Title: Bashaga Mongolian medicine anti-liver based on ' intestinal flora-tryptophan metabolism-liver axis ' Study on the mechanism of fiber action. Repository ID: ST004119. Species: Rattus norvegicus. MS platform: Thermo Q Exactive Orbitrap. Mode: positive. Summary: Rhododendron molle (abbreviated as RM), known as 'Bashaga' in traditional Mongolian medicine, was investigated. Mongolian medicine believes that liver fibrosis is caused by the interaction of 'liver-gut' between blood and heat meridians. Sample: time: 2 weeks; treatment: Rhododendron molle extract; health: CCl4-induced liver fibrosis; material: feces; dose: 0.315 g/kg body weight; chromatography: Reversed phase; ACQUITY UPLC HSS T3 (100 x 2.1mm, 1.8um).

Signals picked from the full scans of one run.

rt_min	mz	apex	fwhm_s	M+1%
1.18	120.033	5.6e5	11	-
1.18	402.936	5.1e5	8	-
1.18	192.986	5.0e5	8	-
1.18	162.994	4.9e5	8	-
1.18	214.918	4.9e5	11	-
1.18	330.931	4.6e5	9	-
1.18	245.995	4.6e5	8	-
1.18	174.025	4.5e5	11	-
1.18	120.981	4.5e5	13	-
1.18	284.925	4.4e5	8	-
1.18	227.944	4.2e5	13	-
1.18	269.948	4.1e5	8	-
1.18	191.989	4.1e5	8	-
1.18	242.950	4.0e5	8	-
1.18	302.936	3.9e5	8	-
1.18	233.941	3.9e5	8	-
1.18	317.900	3.6e5	13	-
1.18	214.005	3.3e5	8	-
1.18	386.883	3.0e5	8	-
1.18	160.045	2.9e5	8	-
1.18	320.906	2.8e5	8	-
1.18	266.911	2.7e5	15	-
1.18	168.025	2.4e5	11	-
1.18	156.050	2.3e5	11	-
1.18	204.968	2.1e5	13	-
1.18	188.956	1.8e5	8	-
1.22	235.974	1.3e6	13	-
1.22	149.029	1.3e6	13	-
1.22	244.947	9.3e5	13	-
1.22	126.103	8.7e5	9	-
1.22	230.928	8.6e5	13	-
1.22	204.928	7.8e5	13	-
1.22	249.925	6.2e5	13	-
1.22	270.945	5.4e5	8	-
1.22	236.974	4.4e5	8	-
1.22	304.852	4.3e5	13	-
1.22	290.914	4.1e5	13	-
1.22	112.112	4.0e5	11	-
1.22	296.965	3.9e5	11	-
1.22	319.909	3.5e5	9	-
1.22	235.015	3.5e5	8	-
1.22	109.076	3.2e5	11	-
1.22	237.908	3.2e5	19	-
1.22	121.994	3.1e5	11	-
1.22	128.026	3.1e5	11	-
1.22	274.967	3.1e5	8	-
1.22	245.955	2.9e5	11	-
1.22	253.943	2.8e5	11	-
1.22	133.017	2.6e5	17	-
1.22	362.881	2.6e5	9	-
1.22	246.944	2.5e5	8	-
1.22	146.997	2.2e5	6	-
1.22	276.949	2.1e5	11	-
1.22	138.103	2.0e5	6	-
1.22	172.045	2.0e5	8	-
1.26	116.071	1.9e6	9	-
1.26	133.097	1.3e6	9	-
1.26	129.139	1.0e6	13	-
1.26	215.088	9.5e5	9	-
1.26	129.102	7.9e5	9	-
1.26	115.087	4.8e5	6	-
1.26	161.129	3.9e5	11	-
1.26	333.023	2.4e5	9	-
1.29	169.095	5.6e5	6	-
1.29	191.077	4.8e5	6	-
1.29	317.115	3.7e5	6	-
1.29	301.141	3.5e5	13	-
1.29	247.038	3.2e5	11	-
1.29	284.992	3.0e5	19	-
1.29	272.943	2.8e5	13	-
1.29	306.890	2.7e5	13	-
1.29	269.019	2.3e5	9	-
1.33	156.077	1.9e6	11	6
1.33	239.150	1.4e6	9	11
1.33	241.166	1.3e6	9	-
1.33	139.915	1.0e6	9	-
1.33	309.165	8.0e5	15	11
1.33	170.093	4.3e5	11	-
1.33	110.072	4.2e5	13	-
1.33	198.087	3.8e5	11	-
1.33	167.118	3.2e5	9	-
1.33	290.207	2.7e5	9	-
1.33	175.144	2.7e5	17	-
1.33	293.101	2.3e5	9	-
1.33	227.115	2.3e5	11	-
1.36	182.093	1.4e6	11	-
1.36	175.119	8.6e5	13	-
1.36	210.124	3.5e5	15	-
1.36	274.140	3.2e5	15	-
1.36	203.139	2.6e5	13	-
1.36	288.119	2.5e5	13	-
1.36	342.140	2.1e5	13	-
1.40	187.144	1.6e6	13	-
1.40	106.050	8.0e5	11	-
1.40	392.166	6.9e5	15	19
1.40	269.161	5.3e5	11	-
1.40	280.129	3.9e5	11	-
1.40	136.097	3.6e5	11	-
1.40	319.150	3.2e5	11	-
1.40	272.197	3.0e5	11	-
1.40	259.069	2.9e5	9	-
1.40	277.127	2.7e5	9	-
1.40	106.087	2.3e5	11	-
1.40	272.124	2.1e5	19	-
1.40	168.150	2.0e5	11	-
1.40	190.098	2.0e5	9	-
1.40	198.124	1.9e5	9	-
1.44	134.045	1.7e6	11	-
1.44	273.144	1.6e6	15	11
1.44	205.155	1.6e6	11	-
1.44	262.049	1.2e6	11	-
1.44	291.155	9.1e5	15	-
1.44	126.022	5.1e5	11	-
1.44	220.968	3.6e5	9	-
1.44	189.980	3.5e5	9	-
1.44	116.035	2.8e5	11	-
1.44	349.160	1.9e5	13	-
1.44	357.132	1.8e5	11	-
1.47	270.967	2.3e6	8	-
1.47	149.940	2.3e6	9	-
1.47	319.161	1.8e6	13	18
1.47	134.060	1.7e6	9	-
1.47	237.956	1.4e6	6	-
1.47	189.135	1.3e6	9	-
1.47	147.076	1.0e6	11	-
1.47	133.927	9.7e5	11	-
1.47	333.166	8.5e5	11	-
1.47	303.155	8.5e5	11	-
1.47	151.937	7.7e5	9	-
1.47	172.956	6.9e5	11	-
1.47	180.087	6.4e5	15	-
1.47	192.123	6.3e5	13	-
1.47	224.113	6.1e5	11	-
1.47	219.170	5.1e5	9	-
1.47	132.066	5.1e5	15	-
1.47	310.149	5.0e5	11	-
1.47	308.134	5.0e5	15	-
1.47	305.124	4.9e5	17	-
1.47	151.087	4.7e5	8	-
1.47	166.107	3.7e5	11	-
1.47	210.043	3.7e5	11	-
1.47	302.135	3.7e5	15	-
1.47	269.124	3.6e5	9	-
1.47	261.144	3.5e5	11	-
1.47	124.076	3.2e5	6	-
1.47	193.930	3.1e5	57	-
1.47	247.165	3.1e5	11	-
1.47	230.186	3.0e5	6	-
1.47	286.176	3.0e5	11	-
1.47	295.871	2.9e5	9	-
1.47	219.134	2.7e5	15	-
1.47	196.064	2.7e5	8	-
1.47	219.990	2.2e5	8	-
1.47	231.170	2.1e5	6	-
1.47	240.098	2.0e5	9	-
1.47	210.087	2.0e5	11	-
1.47	293.171	1.8e5	15	-
1.47	266.106	1.7e5	9	-
1.51	164.092	2.3e6	11	-
1.51	206.102	1.3e6	15	11
1.51	288.155	1.1e6	11	14
1.51	205.118	1.0e6	11	-
1.51	231.145	9.9e5	8	-
1.51	258.110	9.3e5	8	-
1.51	134.081	7.8e5	17	-
1.51	234.990	7.4e5	11	-
1.51	194.102	7.2e5	11	-
1.51	247.985	6.7e5	8	-
1.51	289.151	6.2e5	11	-
1.51	272.963	5.8e5	8	-
1.51	381.079	4.8e5	13	-
1.51	198.097	4.8e5	11	-
1.51	260.197	4.2e5	8	-
1.51	236.113	4.1e5	15	-
1.51	298.140	4.1e5	15	-
1.51	204.098	4.1e5	13	-
1.51	265.999	4.0e5	9	-
1.51	249.046	3.9e5	11	-
1.51	220.974	3.8e5	13	-
1.51	344.145	3.7e5	11	-
1.51	233.982	3.6e5	11	-
1.51	196.108	3.6e5	11	-
1.51	279.000	3.5e5	11	-
1.51	222.134	3.4e5	11	-
1.51	265.023	3.4e5	8	-
1.51	262.985	3.2e5	15	-
1.51	188.139	2.3e5	8	-
1.51	215.972	2.0e5	13	-
1.51	220.082	2.0e5	26	-
1.51	262.140	1.9e5	11	-
1.51	138.512	1.9e5	11	-
1.51	163.060	1.9e5	24	-
1.51	297.985	1.8e5	13	-
1.51	234.108	1.7e5	21	-
1.54	174.969	2.3e6	17	-
1.54	115.087	1.2e6	11	-
1.54	113.071	1.2e6	11	-
1.54	286.140	1.1e6	15	-
1.54	246.181	1.1e6	15	9
1.54	208.118	8.6e5	15	-
1.54	330.118	8.0e5	9	-
1.54	206.139	6.4e5	13	-
1.54	166.053	6.1e5	9	-
1.54	218.102	5.9e5	26	-
1.54	275.160	5.5e5	15	-
1.54	146.081	5.3e5	24	-
1.54	157.061	3.8e5	21	-
1.54	245.077	3.5e5	11	-
1.54	230.102	3.4e5	13	-
1.54	316.103	3.4e5	11	-
1.54	253.000	3.3e5	13	-
1.54	236.149	3.1e5	6	-
1.54	114.055	2.9e5	13	-
1.54	300.155	2.8e5	15	-
1.54	263.160	2.8e5	19	-
1.54	314.134	2.6e5	13	-
1.54	198.969	2.6e5	17	-
1.54	292.114	2.5e5	9	-
1.54	238.129	2.3e5	11	-
1.54	224.600	2.2e5	11	-
1.54	383.123	2.1e5	15	-
1.54	448.192	1.9e5	13	-
1.54	188.067	1.9e5	9	-
1.54	275.993	1.9e5	13	-
1.54	130.062	1.9e5	13	-
1.54	275.135	1.8e5	15	-
1.54	172.097	1.8e5	8	-
1.58	150.113	1.6e6	9	-
1.58	176.128	1.4e6	9	-
1.58	240.956	1.3e6	13	-
1.58	222.990	1.2e6	11	-
1.58	355.032	1.1e6	13	-
1.58	263.993	9.1e5	11	-
1.58	132.958	8.7e5	17	-
1.58	157.097	7.1e5	9	-
1.58	158.081	6.8e5	15	-
1.58	246.006	5.9e5	11	-
1.58	219.035	5.8e5	11	-
1.58	325.022	3.6e5	9	-
1.58	203.972	3.5e5	24	-
1.58	352.032	3.5e5	6	-
1.58	358.161	3.2e5	13	-
1.58	277.139	3.1e5	26	-
1.58	307.114	2.6e5	13	-
1.58	282.119	2.5e5	13	-
1.58	173.961	2.4e5	9	-
1.58	129.066	2.3e5	15	-
1.58	150.076	2.2e5	24	-
1.58	185.985	2.2e5	11	-
1.58	293.134	2.1e5	19	-
1.58	261.108	1.7e5	15	-
1.61	265.000	2.0e6	13	-
1.61	173.042	1.5e6	13	-
1.61	174.022	1.1e6	9	-
1.61	178.020	1.1e6	9	-
1.61	133.060	9.3e5	11	-
1.61	248.989	9.1e5	15	-
1.61	204.979	8.4e5	15	-
1.61	249.977	3.9e5	9	-
1.61	189.087	3.7e5	15	-
1.61	115.039	3.6e5	17	-
1.61	167.974	3.6e5	15	-
1.61	242.953	3.5e5	9	-
1.61	133.050	3.5e5	11	-
1.61	270.101	3.4e5	11	-
1.61	243.145	2.8e5	15	-
1.61	156.958	2.5e5	11	-
1.61	287.009	2.0e5	9	-
1.61	132.512	1.8e5	9	-
1.65	186.969	1.7e6	15	-
1.65	155.975	1.7e6	80	-
1.65	143.959	1.5e6	24	-
1.65	164.985	1.5e6	9	-
1.65	104.071	1.3e6	15	-
1.65	161.092	1.1e6	9	-
1.65	500.129	7.8e5	9	-
1.65	118.123	7.1e5	13	-
1.65	274.092	6.6e5	9	-
1.65	365.105	5.8e5	19	-
1.65	235.012	4.9e5	17	-
1.65	267.975	3.8e5	11	-
1.65	262.103	3.7e5	15	-
1.65	125.961	3.3e5	13	-
1.65	277.001	3.2e5	11	-
1.65	254.981	3.0e5	17	-
1.65	402.162	2.9e5	21	-
1.65	294.975	2.8e5	11	-
1.65	192.087	2.7e5	21	-
1.65	160.953	2.5e5	13	-
1.65	188.000	2.4e5	15	-
1.65	185.961	2.3e5	9	-
1.65	201.160	2.2e5	24	-
1.65	124.526	2.2e5	11	-
1.65	191.066	1.9e5	11	-
1.65	100.076	1.8e5	17	-
1.69	225.123	1.7e6	13	-
1.69	186.076	1.7e6	11	-
1.69	244.079	1.5e6	13	-
1.69	443.048	1.1e6	9	-
1.69	322.022	1.1e6	11	-
1.69	154.084	1.1e6	13	-
1.69	232.974	1.1e6	15	-
1.69	175.071	9.9e5	11	-
1.69	276.016	6.1e5	11	-
1.69	215.995	6.1e5	11	-
1.69	144.958	5.5e5	15	-
1.69	133.099	5.1e5	6	-
1.69	126.055	4.9e5	15	-
1.69	246.090	4.4e5	9	-
1.69	113.000	4.1e5	9	-
1.69	310.113	3.9e5	9	-
1.69	360.150	3.9e5	15	-
1.69	374.156	3.7e5	11	-
1.69	397.043	3.6e5	9	-
1.69	292.103	3.6e5	9	-
1.69	184.953	3.5e5	13	-
1.69	226.082	2.5e5	11	-
1.69	337.021	1.9e5	9	-
1.69	190.964	1.9e5	13	-
1.69	127.050	1.7e5	24	-
1.72	222.097	9.2e5	13	-
1.72	227.114	8.7e5	11	-
1.72	168.066	8.4e5	13	-
1.72	144.066	7.7e5	15	-
1.72	174.076	6.8e5	19	-
1.72	172.072	5.4e5	9	-
1.72	229.129	5.1e5	15	-
1.72	266.123	5.0e5	11	-
1.72	317.091	4.9e5	13	-
1.72	299.135	4.8e5	15	-
1.72	292.139	4.1e5	11	-
1.72	303.166	3.7e5	9	-
1.72	145.050	3.1e5	26	-
1.72	274.103	3.1e5	9	-
1.72	125.071	3.0e5	13	-
1.72	241.129	3.0e5	17	-
1.72	317.145	3.0e5	21	-
1.72	325.113	2.9e5	11	-
1.72	252.108	2.8e5	21	-
1.72	258.145	2.7e5	11	-
1.72	232.093	2.7e5	15	-
1.72	316.150	2.7e5	17	-
1.72	242.113	2.2e5	11	-
1.72	290.123	2.2e5	15	-
1.72	245.150	2.1e5	24	-
1.72	235.092	2.0e5	13	-
1.72	112.076	1.9e5	13	-
1.76	266.160	2.1e6	13	14
1.76	205.082	2.1e6	9	-
1.76	140.071	2.1e6	15	-
1.76	276.119	1.9e6	13	15
1.76	130.086	1.9e6	11	-
1.76	246.108	1.8e6	13	-
1.76	290.134	1.6e6	9	-
1.76	190.107	1.5e6	11	-
1.76	154.050	1.5e6	6	-
1.76	202.082	1.4e6	11	-
1.76	176.092	1.3e6	11	-
1.76	255.134	1.3e6	11	-
1.76	188.092	1.1e6	9	-
1.76	148.128	1.1e6	13	-
1.76	305.006	1.0e6	13	-
1.76	114.066	1.0e6	13	-
1.76	208.154	1.0e6	11	-
1.76	219.097	1.0e6	11	-
1.76	129.102	1.0e6	13	-
1.76	307.150	8.8e5	11	-
1.76	389.191	8.7e5	9	-
1.76	148.141	8.2e5	9	-
1.76	222.134	7.9e5	9	-
1.76	250.128	7.8e5	13	-
1.76	232.118	7.6e5	11	-
1.76	204.123	7.1e5	11	-
1.76	220.118	7.0e5	17	-
1.76	149.139	7.0e5	9	-
1.76	131.045	6.9e5	6	-
1.76	233.113	6.8e5	9	-
1.76	259.140	6.5e5	11	-
1.76	172.097	6.5e5	9	-
1.76	322.149	6.5e5	11	-
1.76	162.076	6.4e5	15	-
1.76	320.145	6.3e5	11	-
1.76	184.061	6.2e5	15	-
1.76	301.150	6.2e5	13	-
1.76	169.061	6.2e5	9	-
1.76	123.056	5.9e5	13	-
1.76	215.103	5.8e5	13	-
1.76	170.081	5.6e5	11	-
1.76	173.092	5.6e5	13	-
1.76	216.123	5.5e5	17	-
1.76	216.098	5.5e5	9	-
1.76	187.108	5.5e5	11	-
1.76	230.113	5.4e5	13	-
1.76	128.071	5.4e5	11	-
1.76	171.076	5.1e5	11	-
1.76	171.113	5.0e5	11	-
1.76	197.056	5.0e5	6	-
1.76	185.092	4.9e5	9	-
1.76	101.060	4.8e5	13	-
1.76	289.139	4.8e5	11	-
